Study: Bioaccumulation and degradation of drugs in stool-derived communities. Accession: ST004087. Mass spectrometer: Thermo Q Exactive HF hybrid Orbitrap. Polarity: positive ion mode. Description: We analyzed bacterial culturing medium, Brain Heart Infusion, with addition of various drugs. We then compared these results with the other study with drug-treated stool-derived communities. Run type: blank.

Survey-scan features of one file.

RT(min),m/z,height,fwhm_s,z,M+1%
3.31,240.207,2.8e4,4,-,-
3.32,214.034,2.5e5,4,-,-
3.32,152.947,9.1e4,16,-,-
3.32,124.097,8.5e4,10,-,-
3.32,165.102,6.8e4,17,-,-
3.32,235.169,5.6e4,13,-,-
3.32,235.154,5.3e4,27,-,-
3.32,213.077,5.3e4,18,-,-
3.32,178.036,4.6e4,6,-,-
3.32,102.971,3.7e4,4,-,-
3.33,126.055,5.0e5,32,-,-
3.33,158.961,1.3e5,25,-,-
3.33,132.074,7.6e4,18,-,-
3.33,149.071,5.9e4,6,-,-
3.33,127.039,5.8e4,17,-,-
3.33,232.114,5.1e4,17,-,-
3.33,129.981,4.2e4,7,-,-
3.33,185.097,3.7e4,7,-,-
3.33,102.055,8.1e5,25,-,-
3.33,214.100,3.4e5,35,-,-
3.33,426.223,2.2e5,7,-,-
3.33,105.070,2.2e5,19,-,-
3.33,284.485,1.1e5,7,-,-
3.33,304.248,7.6e4,21,-,-
3.33,195.113,6.9e4,18,-,-
3.33,152.071,6.7e4,12,-,-
3.33,236.113,6.4e4,12,-,-
3.33,134.060,6.4e4,16,-,-
3.33,174.128,5.7e4,7,-,-
3.33,170.027,5.4e4,41,-,-
3.33,197.167,5.2e4,6,-,-
3.33,211.062,5.1e4,6,-,-
3.33,105.045,5.1e4,12,-,-
3.33,252.046,4.5e4,5,-,-
3.33,309.227,4.1e4,5,-,-
3.33,195.403,3.7e4,4,-,-
3.33,150.128,3.5e4,4,-,-
3.34,214.030,2.4e5,8,-,-
3.34,95.061,1.1e5,20,-,-
3.34,196.119,8.9e4,31,-,-
3.34,152.128,5.5e4,15,-,-
3.34,132.093,4.3e4,4,-,-
3.34,132.110,3.8e4,8,-,-
3.35,61.040,7.7e5,16,-,-
3.35,214.105,1.9e5,27,-,-
3.35,214.070,1.6e5,9,-,-
3.35,91.055,1.4e5,29,-,-
3.35,119.085,7.4e4,10,-,-
3.35,259.148,6.9e4,14,-,-
3.35,140.107,6.4e4,10,-,-
3.35,144.066,5.0e5,28,-,-
3.35,214.102,4.0e5,23,-,-
3.35,117.066,7.7e4,25,-,-
3.35,141.091,6.2e4,21,-,-
3.35,153.066,4.8e4,41,-,-
3.35,114.128,4.8e4,22,-,-
3.35,133.076,4.2e4,5,-,-
3.35,188.107,3.9e4,9,-,-
3.35,169.122,3.7e4,4,-,-
3.35,79.009,3.5e4,18,-,-
3.35,165.138,3.3e4,7,-,-
3.36,188.128,6.3e4,22,-,-
3.36,151.062,4.5e4,6,-,-
3.36,98.097,4.4e4,3,-,-
3.37,77.040,3.0e5,17,-,-
3.37,214.146,2.8e5,7,-,-
3.37,214.116,5.7e4,4,-,-
3.37,204.123,4.0e4,7,-,-
3.37,235.119,3.7e4,6,-,-
3.37,103.956,3.6e4,2,-,-
3.38,242.983,1.9e5,25,-,-
3.38,135.081,5.8e4,18,-,-
3.38,159.030,1.3e5,21,-,-
3.38,272.008,6.5e4,4,-,-
3.38,199.169,6.2e4,25,-,-
3.38,153.091,5.3e4,16,-,-
3.38,192.976,5.2e4,12,-,-
3.38,145.050,5.0e4,16,-,-
3.38,211.062,5.0e4,5,-,-
3.38,219.157,4.6e4,2,-,-
3.38,171.102,3.8e4,3,-,-
3.39,215.016,1.7e5,16,-,-
3.39,142.004,9.5e4,17,-,-
3.39,190.979,9.1e4,14,-,-
3.39,177.055,6.0e4,25,-,-
3.39,236.113,5.7e4,6,-,-
3.39,298.969,4.0e4,3,-,-
3.39,200.973,3.9e4,8,-,-
3.39,177.958,3.4e4,6,-,-
3.39,194.975,3.3e4,2,-,-
3.40,260.805,7.1e4,5,-,-
3.40,142.050,6.4e4,15,-,-
3.40,252.046,6.2e4,3,-,-
3.40,328.012,4.8e4,7,-,-
3.40,130.967,4.7e4,14,-,-
3.40,198.236,4.2e4,21,-,-
3.40,385.957,4.1e4,3,-,-
3.40,199.988,6.2e4,39,-,-
3.40,169.086,6.1e4,10,-,-
3.40,186.956,6.0e4,25,-,-
3.40,80.021,5.6e4,23,-,-
3.40,96.053,5.0e4,17,-,-
3.40,244.191,4.8e4,20,-,-
3.41,61.040,7.9e5,3,-,-
3.41,109.076,2.3e5,24,-,-
3.41,69.045,5.9e4,11,-,-
3.41,213.160,5.6e4,22,-,-
3.41,310.223,5.0e4,3,-,-
3.41,145.122,4.6e4,2,-,-
3.41,392.884,4.6e4,17,-,-
3.41,124.076,3.0e4,5,-,-
3.42,181.123,4.0e4,2,-,-
3.42,210.170,3.9e4,4,-,-
3.42,105.045,3.7e4,4,-,-
3.42,90.071,2.6e4,4,-,-
3.42,196.121,7.5e4,3,-,-
3.42,88.022,2.6e4,3,-,-
3.43,107.061,6.4e4,21,-,-
3.43,171.993,5.8e4,21,-,-
3.43,385.351,5.8e4,6,-,-
3.43,213.210,5.2e4,5,-,-
3.43,171.138,4.8e4,4,-,-
3.43,196.187,4.7e4,19,-,-
3.43,208.191,4.2e4,7,-,-
3.43,104.053,4.1e4,3,-,-
3.43,211.108,3.9e4,4,-,-
3.43,104.107,3.3e4,6,-,-
3.44,61.040,8.9e5,2,-,-
3.44,151.087,7.9e4,7,-,-
3.44,252.181,4.8e4,3,-,-
3.44,120.091,4.7e4,10,-,-
3.44,190.123,4.6e4,13,-,-
3.44,113.060,4.4e4,4,-,-
3.44,122.060,4.1e4,4,-,-
3.44,406.329,3.7e4,3,-,-
3.44,186.112,3.2e4,6,-,-
3.44,158.097,6.4e4,16,-,-
3.44,179.143,6.1e4,13,-,-
3.44,98.097,5.3e4,4,-,-
3.44,154.086,4.7e4,24,-,-
3.44,163.087,4.5e4,9,-,-
3.44,226.181,3.5e4,3,-,-
3.45,184.003,5.6e4,21,-,-
3.45,335.126,4.7e4,11,-,-
3.45,304.913,3.7e4,9,-,-
3.45,183.149,3.4e4,7,-,-
3.45,142.991,3.1e4,3,-,-
3.45,227.128,3.0e4,3,-,-
3.46,214.109,1.6e5,34,-,-
3.46,344.931,5.6e4,10,-,-
3.46,119.085,5.0e4,17,-,-
3.46,159.113,4.4e4,7,-,-
3.46,184.133,4.2e4,3,-,-
3.46,195.403,3.3e4,3,-,-
3.47,339.345,6.9e4,10,-,-
3.47,336.923,6.0e4,18,-,-
3.47,211.941,5.4e4,22,-,-
3.47,143.107,4.5e4,5,-,-
3.47,433.331,4.2e4,7,-,-
3.47,127.076,4.0e4,2,-,-
3.47,121.032,3.8e4,3,-,-
3.48,366.913,7.0e4,15,-,-
3.48,197.167,6.5e4,8,-,-
3.48,103.059,5.6e4,13,-,-
3.48,107.049,4.8e4,12,-,-
3.48,178.036,4.5e4,22,-,-
3.48,183.077,3.7e4,3,-,-
3.48,274.122,3.5e4,4,-,-
3.49,61.040,9.7e5,2,-,-
3.49,214.145,1.8e5,6,-,-
3.49,123.081,6.3e4,33,-,-
3.49,253.180,6.0e4,17,-,-
3.49,229.155,5.4e4,9,-,-
3.49,251.128,5.2e4,3,-,-
3.49,289.981,4.8e4,2,-,-
3.49,165.137,4.1e4,9,-,-
3.49,191.128,4.0e4,4,-,-
3.49,150.091,3.1e4,7,-,-
3.49,304.893,1.2e5,12,-,-
3.49,276.897,6.7e4,25,-,-
3.49,512.823,6.0e4,18,-,-
3.49,388.342,4.9e4,21,-,-
3.49,330.009,4.4e4,5,-,-
3.49,104.053,4.2e4,5,-,-
3.49,157.974,3.9e4,4,-,-
3.49,87.056,3.1e4,7,-,-
3.50,196.183,7.6e4,10,-,-
3.50,191.082,5.6e4,17,-,-
3.50,206.067,5.0e4,11,-,-
3.50,212.149,4.0e4,11,-,-
3.50,235.119,3.8e4,4,-,-
3.50,164.930,3.7e4,5,-,-
3.51,214.033,2.5e5,5,-,-
3.51,314.941,1.7e5,34,-,-
3.51,73.065,5.1e4,12,-,-
3.51,60.058,4.8e4,3,-,-
3.51,145.122,4.8e4,5,-,-
3.51,185.129,4.6e4,2,-,-
3.51,188.107,4.3e4,3,-,-
3.51,196.161,1.4e5,13,-,-
